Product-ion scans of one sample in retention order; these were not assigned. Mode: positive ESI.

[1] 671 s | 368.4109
368.4110 100
158.9581 15
327.2236 12
324.3130 11
184.8833 9
353.1779 9
119.0960 8
90.9764 8
231.0927 8
330.6859 7
101.0507 7
265.0868 7
366.0934 7
115.0676 7
134.9982 7
107.9629 6
160.0736 6
213.1233 6
330.2631 6
95.0810 6
287.1196 6
294.2023 6
162.9929 6
173.0102 6
233.0701 6
293.1191 6
356.0151 6
207.0153 6
322.1602 6
237.1206 6
304.1694 6
328.1928 6
164.9463 6
284.9378 6
132.9757 6
235.0468 6

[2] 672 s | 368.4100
368.4091 100
122.0578 9
162.9904 8
95.0828 8
123.0767 8
366.0954 7
123.0105 7
229.0723 7
158.0753 7
121.0959 7
238.9464 7
301.1650 7
184.8854 7
210.1014 7
213.0041 7
268.2579 7
172.1275 6
107.0765 6
90.9706 6
269.1246 6
198.9811 6
92.0927 6
135.0673 6
280.1995 6
303.0469 6
366.3503 6
179.0971 5
208.1065 5
347.3517 5
366.2704 5
184.2006 5
287.2642 5
142.0702 5
158.9612 5
240.0771 5
324.3047 5

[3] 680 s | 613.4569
613.4548 100
331.2106 100
611.3777 23
323.1353 16
227.1903 12
611.8984 12
284.2675 11
343.2037 11
155.1378 11
106.9431 10
543.9926 10
165.1227 10
184.9734 10
304.1004 10
273.0973 10
392.1793 9
224.0404 9
266.1302 9
177.1053 9
536.1903 9
319.2097 8
140.9661 8
468.3159 8
610.3499 8
161.1368 8
331.1527 8
325.9428 8
239.0869 8
311.1111 8
359.2483 8
131.9806 8
281.1458 8
417.2655 8
162.8978 7
252.0692 7
271.0395 7

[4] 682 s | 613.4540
613.4542 100
331.2105 82
611.3728 15
184.9731 13
332.2152 11
611.8619 11
87.0420 10
339.2055 9
215.1272 9
135.1113 8
545.9036 8
229.0964 8
325.1640 8
134.9969 8
376.1319 8
50.9292 8
246.1113 8
312.1242 7
514.3722 7
539.1024 7
343.2029 7
409.8553 7
610.8787 7
385.1133 7
431.2257 7
107.9638 6
137.0871 6
209.1129 6
221.9947 6
276.9681 6
546.3774 6
331.1413 6
561.3845 6
257.9633 6
356.0471 6
358.3328 6

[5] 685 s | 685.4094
685.4089 100
553.3138 1
243.9360 1
81.0656 1
496.2448 1
226.9436 1
683.5952 1
681.6806 1
159.9607 1
157.1162 1
609.3750 1
277.9985 1
315.0646 1
177.0091 1
133.0011 1
216.1201 1
548.1315 1
254.7653 1
655.4081 1
298.9644 1
497.2599 1
682.2775 1
259.1177 1
395.7816 1
626.8569 1
603.4009 1
539.3296 1
366.0811 1
405.1013 1
562.1818 1
682.3502 1
245.9839 1
404.9373 1
477.8362 1
683.3339 1

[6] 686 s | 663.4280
495.2450 100
551.3054 50
496.2496 43
552.3102 38
439.1859 34
607.3664 25
608.3693 15
226.9428 14
497.2501 11
663.4321 11
661.4213 9
440.1956 7
383.1214 6
184.8788 6
247.1956 6
365.0929 6
133.0882 6
529.3862 6
172.0888 5
134.9984 5
411.2376 5
442.2012 5
362.9184 5
242.9258 5
426.0864 5
383.1574 5
136.0547 5
284.8174 5
447.2718 5
113.0953 5
237.1546 4
147.0775 4
609.3797 4
276.1522 4
227.0735 4
269.0600 4

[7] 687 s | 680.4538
551.3081 100
495.2473 95
607.3671 85
663.4282 46
552.3106 39
608.3707 38
496.2502 29
664.4316 21
439.1876 19
609.3723 8
440.1896 8
665.4316 7
553.3137 5
497.2526 5
383.1270 5
384.1321 3
363.1589 2
441.1890 2

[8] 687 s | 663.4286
495.2482 100
551.3077 79
496.2507 51
607.3667 42
439.1862 40
552.3096 30
608.3694 23
383.1259 19
663.4290 16
553.3144 12
440.1911 12
609.3661 10
497.2564 8
467.2888 5
363.1530 5
162.9893 5
495.3237 4
447.2809 4
608.4360 4
507.3163 4
233.1737 4
441.1968 4
525.2282 4
226.9382 3
385.1478 3
439.2564 3
661.4376 3
220.9983 3
245.0964 3
283.1026 3
205.1014 3
345.0670 3
419.2131 3
136.0583 3
500.3560 3
218.0767 3

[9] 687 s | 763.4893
101.0682 100
296.1871 11
97.0705 9
760.5451 9
102.1208 8
285.9661 8
100.1089 8
155.9586 8
408.9393 8
45.9463 7
595.1823 7
318.0568 7
102.0685 7
226.1580 7
226.9460 7
192.7780 6
312.0764 6
382.9873 6
566.9288 6
692.5082 6
298.9611 6
325.1684 6
507.3118 6
294.0904 6
297.2691 6
625.3004 6
148.9494 6
217.0742 6
235.0137 6
294.9315 6
414.7482 6
163.9958 5
175.9487 5
356.9653 5
663.4224 5
699.4249 5

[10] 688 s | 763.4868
101.0672 100
102.1262 23
157.1174 18
226.9395 15
163.9982 13
177.1052 13
663.4216 12
551.3564 11
203.1190 10
694.0985 10
115.9393 9
203.0595 9
259.1143 9
355.1083 9
407.3526 9
134.9960 9
289.1376 9
371.1605 9
98.0698 9
100.1098 9
313.1937 9
627.4787 9
176.1304 8
489.8730 8
284.9471 8
488.1675 8
740.0072 8
102.0724 8
158.9565 8
462.0394 8
216.9214 8
91.0220 8
273.0229 8
158.1181 7
387.2369 7
427.2933 7

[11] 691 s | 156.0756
156.0752 100
128.0576 28
104.0449 22
129.0720 13
78.0299 9
154.0616 8
103.0551 8
130.0667 8
115.0487 7
90.9729 7
128.0103 6
154.1371 6
146.0670 6
117.0530 5

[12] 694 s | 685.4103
685.4112 100
683.4146 10
117.0904 9
226.9425 7
481.2848 7
649.3896 6
359.1890 6
273.8684 6
200.1108 5
255.0482 5
530.8336 5
343.3343 5
519.1740 5
118.9728 5
399.2213 5
481.1453 5
158.9670 5
134.9937 5
205.1046 5
163.1393 5
247.0831 5
319.2019 5
365.1143 5
671.1357 5
682.5230 4
148.9763 4
345.2227 4
414.8703 4
275.9744 4
651.3935 4
676.9415 4
87.0420 4
343.1244 4
343.2134 4
186.1219 4
256.0047 4

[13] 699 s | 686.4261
417.2305 100
226.9422 92
284.9478 87
684.4088 83
533.3047 81
283.2492 80
89.0584 73
158.9589 70
213.0014 63
273.1869 63
115.0697 61
175.1266 61
87.0404 60
299.1771 60
480.2980 59
545.3419 59
655.9082 59
90.9764 58
443.2628 58
485.3399 58
190.1728 56
399.2313 56
145.0449 53
323.1421 53
568.3430 53
643.9668 53
99.0782 51
440.1838 51
101.0567 50
191.0226 50
423.2388 50
568.8602 50
683.4021 50
230.9717 50
301.1504 50
415.2656 50

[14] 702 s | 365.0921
365.0923 100
162.9926 72
161.0164 69
158.9609 57
90.9728 54
363.3669 46
226.9450 40
230.9773 36
95.0792 35
266.2763 33
295.1342 32
239.1454 30
159.0068 29
187.1507 29
347.0945 29
299.1397 29
181.1010 28
249.1742 28
319.1388 28
147.1137 28
240.2225 28
319.2524 28
362.3369 27
134.9938 26
203.0681 26
231.0537 25
159.9531 25
254.0234 25
296.1151 25
120.9849 24
232.0852 24
251.0793 24
162.1706 23
243.0870 23
203.1730 22
321.1376 22

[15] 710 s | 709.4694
641.4871 100
642.4851 53
559.3305 17
292.2189 15
90.9782 14
707.4559 12
402.2483 11
473.2943 11
172.0813 11
353.2090 11
643.4921 11
706.1183 11
148.9704 10
185.1117 10
175.0352 10
298.9597 10
268.7118 10
630.4216 10
441.2287 9
707.5014 9
191.0187 9
435.2034 9
486.9793 9
509.2576 9
535.2898 9
628.0930 9
437.1754 9
678.4215 9
358.0596 9
328.2228 9
337.0175 9
640.4732 9
254.7341 8
301.2067 8
311.9189 8
237.1000 8

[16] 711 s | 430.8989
365.0912 100
90.9733 66
429.2746 40
226.9443 28
158.9595 23
227.9524 21
161.0119 17
238.1324 17
178.0115 16
123.0772 16
156.1350 15
90.9900 15
193.1537 14
195.0803 14
427.2819 14
198.1080 14
219.0496 14
380.7309 13
158.0934 13
295.1377 12
98.0464 12
115.9652 12
228.9980 12
243.0625 12
171.9926 12
177.0121 12
215.0755 12
288.1352 12
198.0661 12
429.3625 12
366.0868 11
343.1353 11
390.1828 11
253.2102 10
429.2346 10
88.0411 10

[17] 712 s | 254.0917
172.0905 100
87.0411 68
101.0562 39
88.0469 24
173.0982 23
86.0567 19
142.1513 16
186.1048 13
83.0736 11
194.0831 11
252.1455 11
183.0970 11
184.0665 11
106.8591 11
123.0684 10
212.1472 10
194.1191 10
163.0657 9
112.0705 9
79.0506 9
100.0723 9
238.1785 9
212.2292 9
193.1344 8
172.8879 7
118.9727 7
172.1256 7
179.0607 6
192.0779 6
199.1250 6
212.8513 6
158.0785 5

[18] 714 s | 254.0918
87.0420 100
172.0913 51
101.0575 50
88.0451 27
112.0706 23
212.2317 16
186.1020 13
109.1169 12
89.0438 12
184.1153 10
198.2091 10
125.0945 9
189.0514 9
210.2149 9
130.0856 9
172.1362 9
115.0830 8
123.0885 8
213.2337 8
173.0972 8
115.0318 8
123.1104 8
111.1131 7
252.1868 7
86.0568 7
136.9644 7
158.0961 7
252.2152 7
194.0750 6
196.1046 6
185.0713 6
111.0859 6
251.0611 6
134.0903 5
185.0146 5
170.9256 5

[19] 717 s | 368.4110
368.4120 100
324.3105 13
266.0530 6
356.2526 6
256.0173 6
326.3570 6
181.0986 5
366.1464 5
179.0561 5
268.2558 5
278.1382 5
148.9860 5
166.1336 5
166.9134 5
325.3158 5
327.2121 5
243.0037 5
277.1413 5
279.3064 5
338.1569 5
123.1125 4
297.1770 4
316.2766 4
301.1635 4
322.1756 4
267.0720 4
313.3282 4
203.0459 4
217.1181 4
232.7644 4
321.1738 4
309.2144 4
324.3485 4
191.0214 4
353.3322 4
366.0918 4

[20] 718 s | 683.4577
615.4746 100
616.4754 34
617.4760 24
117.0853 10
313.2632 9
495.2635 8
88.0430 8
499.7921 7
121.0613 6
410.1628 6
427.1670 6
607.3607 6
538.4677 6
609.3787 5
237.7952 5
616.2064 5
205.0789 5
496.2401 5
499.0636 5
365.0918 5
600.6074 5
634.3455 5
681.3871 5
623.3841 5
291.2038 5
552.3290 5
227.1968 5
251.1112 5
680.4339 5
404.3902 4
313.2965 4
540.0648 4
343.2017 4
365.0100 4
615.3206 4
625.3857 4

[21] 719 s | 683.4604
615.4738 100
616.4746 60
313.2733 14
615.4116 11
617.4803 11
681.4016 10
186.1172 10
157.0956 10
149.0396 9
317.0022 8
617.6709 8
267.1212 8
123.1171 8
615.5557 8
146.9479 7
257.2437 7
409.7529 7
380.9721 7
195.0872 7
390.2425 6
655.4358 6
681.3197 6
365.2195 6
619.3779 6
679.3132 6
309.1101 6
189.0105 6
438.2739 6
511.1440 6
668.1738 6
680.3898 6
494.1916 6
294.2992 6
253.0747 5
377.1327 5
418.0349 5

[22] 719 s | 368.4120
368.4117 100
132.9855 16
308.2928 16
144.1040 14
170.0762 14
324.3275 14
135.1143 12
175.0801 12
208.0619 11
179.0725 11
321.1707 11
335.2868 10
278.1287 10
142.9989 10
113.0535 9
209.1155 9
207.1311 9
233.0742 9
303.2667 9
223.8419 9
322.1725 9
281.9407 9
302.2014 8
283.2807 8
274.1089 8
366.0938 8
238.1084 7
107.0792 7
269.0577 7
308.1533 7
167.0960 7
323.1723 7
330.2250 6
275.1565 6
300.1386 6
54.9673 6

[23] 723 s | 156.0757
156.0754 100
128.0566 26
129.0651 17
77.0382 11
80.0497 10
78.0332 9
115.0519 7
154.0621 6
130.0651 6
143.0651 5
154.1347 5
126.1058 5

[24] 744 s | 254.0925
87.0423 100
101.0574 63
172.0921 45
186.1054 32
212.2336 19
158.0753 18
112.0715 17
94.0552 13
188.1129 13
88.0452 12
82.9996 11
185.0772 10
196.0828 10
151.0536 9
194.0670 9
87.0167 9
123.0402 9
198.0948 9
107.0568 9
237.1773 8
82.9797 8
150.0487 8
160.1099 7
252.2632 7
254.0910 7
155.0868 6
184.9772 6
173.0943 6

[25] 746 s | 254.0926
87.0414 100
172.0895 87
101.0561 43
173.0922 32
112.0706 17
106.0616 15
213.2312 14
111.1134 14
212.2389 14
107.0774 14
142.1566 14
169.9659 12
86.0571 12
186.1094 11
160.1527 11
159.0779 10
183.1111 10
182.1253 9
121.0616 9
120.9851 8
194.0673 8
184.0754 7
252.0928 7
187.1083 6
149.0909 6
100.0707 5

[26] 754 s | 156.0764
156.0771 100
128.0599 25
154.0605 17
154.1429 12
115.0505 9
77.0329 8
81.0501 8
129.0652 7
58.9302 7
127.0480 7
131.0698 6
154.1010 6
145.0558 5
143.0669 5

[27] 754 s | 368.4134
368.4140 100
162.9945 20
90.9734 12
186.1039 10
152.0670 9
254.2630 9
142.9377 8
179.1335 8
172.0907 8
231.2035 7
237.1104 7
213.0055 7
325.3326 7
217.0461 7
223.1178 7
324.3155 7
327.2242 7
130.0794 7
158.0519 7
214.2468 7
131.0766 7
205.1200 7
283.9749 7
201.1621 7
287.1458 7
185.0803 6
202.1049 6
199.0672 6
236.1320 6
293.1693 6
228.0948 6
284.2965 6
158.9603 6
231.0839 6
107.0611 6
148.9772 6

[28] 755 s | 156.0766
156.0763 100
111.0886 16
128.0618 14
104.0499 10
130.0669 10
116.0581 10
128.0832 9
121.0869 9
80.0475 9
143.0710 9
91.0513 9
97.0791 8
129.0659 8
131.0608 7
57.9048 6
154.1406 6
141.0642 5

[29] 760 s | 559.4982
559.5010 100
216.9620 10
515.3024 10
284.9440 8
90.9754 7
148.9749 7
458.2811 6
185.9821 6
158.9624 5
365.0868 5
267.0511 5
356.9832 5
107.9649 5
221.0208 5
154.9635 5
299.1010 5
162.9951 5
229.0898 5
317.1595 5
189.0470 5
216.9321 5
516.3143 5
132.9842 4
134.9989 4
158.0295 4
289.1571 4
502.0287 4
355.1715 4
426.0777 4
172.0981 4
215.1120 4
384.3726 4
233.0693 4
262.1685 4
402.9591 4
499.2978 4

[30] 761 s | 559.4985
559.5012 100
148.9797 8
469.3095 5
107.9701 4
126.9674 4
537.3366 4
243.9323 3
173.0937 3
513.3371 3
240.9365 3
409.0748 3
557.4995 3
217.0766 3
226.9456 3
255.1131 3
158.0819 3
283.0845 3
132.9838 3
556.8389 3
216.9144 3
146.8594 3
149.9809 3
346.9552 3
415.2735 3
178.9633 3
252.1280 3
377.2003 3
366.1028 3
118.9669 3
294.3652 3
295.1296 3
471.2623 3
165.1623 2
287.0077 2
159.0305 2
258.9980 2

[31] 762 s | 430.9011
158.9607 100
365.0946 64
90.9750 48
226.9425 35
429.2668 32
172.0925 24
161.0095 22
429.3105 19
210.1237 16
147.0449 15
176.9665 14
315.1164 14
244.0691 14
296.0900 14
202.0512 13
366.1011 13
228.0168 13
231.0916 13
237.1013 13
151.0735 13
245.1106 13
182.8990 13
302.1415 13
385.3160 13
373.1998 12
208.0914 12
364.7160 12
143.0827 12
161.2012 12
343.0674 12
137.0954 11
306.1479 11
291.1512 11
387.3163 11
162.9948 11
184.8857 11

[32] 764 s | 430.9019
365.0949 100
158.9602 35
429.3051 29
90.9736 24
226.9439 23
366.0948 21
429.2764 14
229.0718 12
177.0110 10
429.2292 9
289.0659 9
253.0918 9
356.3151 8
387.2370 8
319.0173 8
305.0780 7
251.8600 7
428.2511 7
184.9724 7
162.9961 7
241.0263 7
357.1936 7
386.2104 7
428.3775 7
147.1150 7
290.0604 7
311.2811 7
361.0955 7
295.0787 7
172.0981 6
185.1292 6
364.1889 6
156.1362 6
347.0926 6
312.1185 6
387.3519 6

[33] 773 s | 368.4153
368.4164 100
95.0862 14
324.3192 13
170.0292 13
164.1098 11
325.1794 11
217.1878 11
285.1230 11
153.0326 10
175.1843 10
277.1376 10
324.9393 10
78.0156 10
101.0521 10
321.2057 9
344.9382 9
215.1828 9
179.1024 9
219.1697 9
320.7213 9
244.0144 9
322.2006 9
162.9963 8
230.1570 8
352.3054 8
107.0431 8
275.9277 8
287.0663 8
131.1023 8
244.1324 8
366.0943 8
275.2611 7
328.2262 7
204.0661 7
321.1665 7
327.2222 7

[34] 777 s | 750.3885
709.3607 100
710.3638 48
711.3586 39
712.3680 23
693.3395 9
710.4786 6
695.3284 6
255.1394 5
560.9445 4
748.5063 4
103.0117 4
703.3807 4
149.0942 4
528.0209 4
146.9996 4
221.0716 4
387.1338 4
249.1299 4
310.0743 4
615.8047 4
488.9025 4
604.4481 3
709.1810 3
712.0583 3
467.2938 3
610.4741 3
667.4033 3
596.2657 3
708.9323 3
309.0216 3
529.4927 3
748.4612 3
311.9111 3
443.2601 3
496.0044 3
642.9514 3

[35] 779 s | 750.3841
709.3595 100
710.3625 65
711.3612 59
712.3679 16
247.2061 15
226.9471 13
748.4706 11
617.4997 10
115.0753 9
543.0206 9
90.9737 9
694.8446 8
118.9672 8
130.1569 8
415.2624 8
712.0684 8
120.9812 8
217.0789 7
291.2266 7
544.3555 7
243.1545 7
158.9633 7
693.3154 7
266.9508 7
413.2921 7
147.9990 7
388.2607 7
713.3659 6
227.9454 6
409.1483 6
621.3958 6
399.1979 6
408.8749 6
515.3265 6
448.2664 6
525.3837 6

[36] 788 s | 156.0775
156.0765 100
128.0564 15
112.0758 10
104.0497 10
153.1383 10
86.0557 9
154.1373 9
90.9767 8
111.0873 8
143.0762 8
145.0588 7
127.0441 7
144.1362 7
115.0520 6
129.0640 6
154.0608 6
105.0493 5

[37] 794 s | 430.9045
158.9606 100
226.9491 63
365.0945 61
90.9752 60
429.3112 31
227.0191 31
429.2712 29
107.9682 27
131.9827 20
388.2783 17
184.9898 17
121.0015 16
45.9618 16
184.8834 16
91.0519 15
162.9946 14
216.1146 14
227.0710 14
313.1740 13
369.2044 13
357.3538 13
161.0165 13
226.7417 13
123.1142 13
267.0269 13
389.4464 13
266.2479 12
77.9614 12
186.1189 12
279.1075 12
321.2957 12
172.0940 12
228.9500 11
299.1615 11
126.9684 11
229.0749 11

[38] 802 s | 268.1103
101.0580 100
186.1102 69
87.0413 50
226.2465 32
98.9810 29
108.0846 17
133.9816 16
142.1533 14
223.1314 14
172.0929 13
177.9105 13
222.1319 13
127.1095 12
157.1722 12
165.1969 12
167.9883 12
224.2254 11
137.1337 11
170.0661 11
134.9958 10
229.0824 10
266.1829 10
200.9890 10
225.1521 9
113.0125 9
235.0599 9
112.0762 9
102.0600 8
179.1668 8
236.1430 8
187.1155 7
208.1017 7

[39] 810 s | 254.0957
87.0426 100
172.0941 83
101.0605 22
88.0443 13
145.1171 13
173.0982 11
213.1214 10
112.0699 10
159.0746 9
51.9481 9
210.0824 9
184.1098 8
193.1954 8
126.0876 7
161.1295 7
252.1335 7
198.0887 7
221.1113 7
187.1077 7
186.1111 6
212.2330 6
212.1388 6
184.0723 6
156.8063 5
184.9789 5
211.2076 5
166.0413 5
213.2566 4

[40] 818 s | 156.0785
156.0791 100
128.0615 26
145.0621 9
86.0562 8
80.0482 8
77.0394 8
130.0812 8
104.0499 8
112.0723 8
129.0658 8
154.0627 7

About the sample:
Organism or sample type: Homo sapiens
MS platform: maXis
Method: RPLC positive mode, maXis impact HD
Material: breast milk
Dataset: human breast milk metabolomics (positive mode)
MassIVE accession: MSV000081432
